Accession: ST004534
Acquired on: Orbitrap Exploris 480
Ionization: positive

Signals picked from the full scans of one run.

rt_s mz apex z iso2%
50 504.359 2.5e5 - -
50 547.359 2.3e5 - -
51 549.487 2.9e6 - -
51 522.459 8.7e5 - -
51 535.544 7.0e5 1 -
51 520.109 4.5e5 - -
51 531.513 3.6e5 - -
51 547.544 3.5e5 - -
51 539.497 2.5e5 - -
51 524.540 2.3e5 1 -
51 514.318 2.1e5 - -
51 530.499 2.0e5 - -
53 559.517 1.1e7 - -
53 560.303 1.4e6 - -
53 559.290 4.3e5 - -
53 569.313 4.0e5 - -
53 595.380 3.1e5 1 -
54 587.548 1.0e7 1 -
54 561.523 9.3e5 - -
54 577.444 2.6e5 - -
54 568.310 2.4e5 - -
54 585.523 2.4e5 - -
55 563.463 2.4e6 - -
55 575.284 8.3e5 - -
55 591.257 2.8e5 - -
55 579.064 1.5e6 1 -
55 569.526 2.7e5 - -
55 565.068 2.4e5 - -
56 557.082 4.2e6 - -
56 595.038 4.8e5 - -
56 577.149 3.6e5 - -
56 559.000 3.1e5 - -
56 559.470 2.5e5 - -
56 559.088 2.2e5 - -
56 557.490 2.1e5 - -
57 573.056 1.2e6 1 12
57 599.389 9.8e5 - -
57 551.631 4.8e5 - -
57 589.431 3.5e5 - -
57 583.292 3.2e5 - -
57 567.181 2.9e5 - -
57 579.493 2.8e5 - -
57 574.438 2.6e5 - -
58 561.397 1.0e6 1 -
58 593.502 7.4e5 - -
58 552.992 5.3e5 - -
58 557.528 5.0e5 - -
58 586.401 2.8e5 - -
58 587.338 3.8e5 1 -
58 572.420 3.3e5 - -
58 562.155 2.0e5 - -
59 553.335 1.9e6 - -
59 558.086 8.1e5 - -
59 556.928 3.0e5 1 -
59 567.331 2.7e5 - -
59 573.449 2.5e5 - -
59 550.448 2.5e5 - -
60 592.499 3.3e6 - -
60 561.449 1.1e6 1 -
60 556.442 9.1e5 - -
60 564.506 7.4e5 - -
60 553.390 5.7e5 - -
60 583.542 5.0e5 - -
60 591.394 4.5e5 - -
60 585.288 3.3e5 1 -
60 569.038 3.0e5 - -
60 585.558 3.0e5 - -
60 558.404 2.8e5 1 26
60 595.345 2.6e5 - -
60 564.576 2.5e5 - -
60 597.487 2.4e5 - -
60 558.530 2.1e5 - -
60 591.462 2.0e5 - -
60 565.566 7.2e6 - -
60 579.534 3.4e6 1 7
60 562.314 3.3e6 - -
60 552.507 3.3e6 - -
60 586.437 2.3e6 - -
60 552.373 1.1e6 - -
60 563.152 8.7e5 1 -
60 574.491 8.1e5 - -
60 555.511 7.5e5 - -
60 599.502 6.8e5 - -
60 564.358 6.1e5 - -
60 569.383 5.0e5 - -
60 596.596 4.7e5 - -
60 591.531 4.6e5 1 -
60 571.505 4.4e5 - -
60 589.516 3.9e5 1 -
60 568.566 3.7e5 - -
60 584.471 3.5e5 - -
60 561.179 2.7e5 1 -
60 576.287 2.6e5 - -
60 583.103 2.5e5 - -
60 551.387 2.3e5 - -
60 550.556 2.2e5 - -
60 599.537 2.1e5 - -
60 590.594 2.0e5 - -
60 579.125 2.0e5 - -
61 575.502 2.5e6 - -
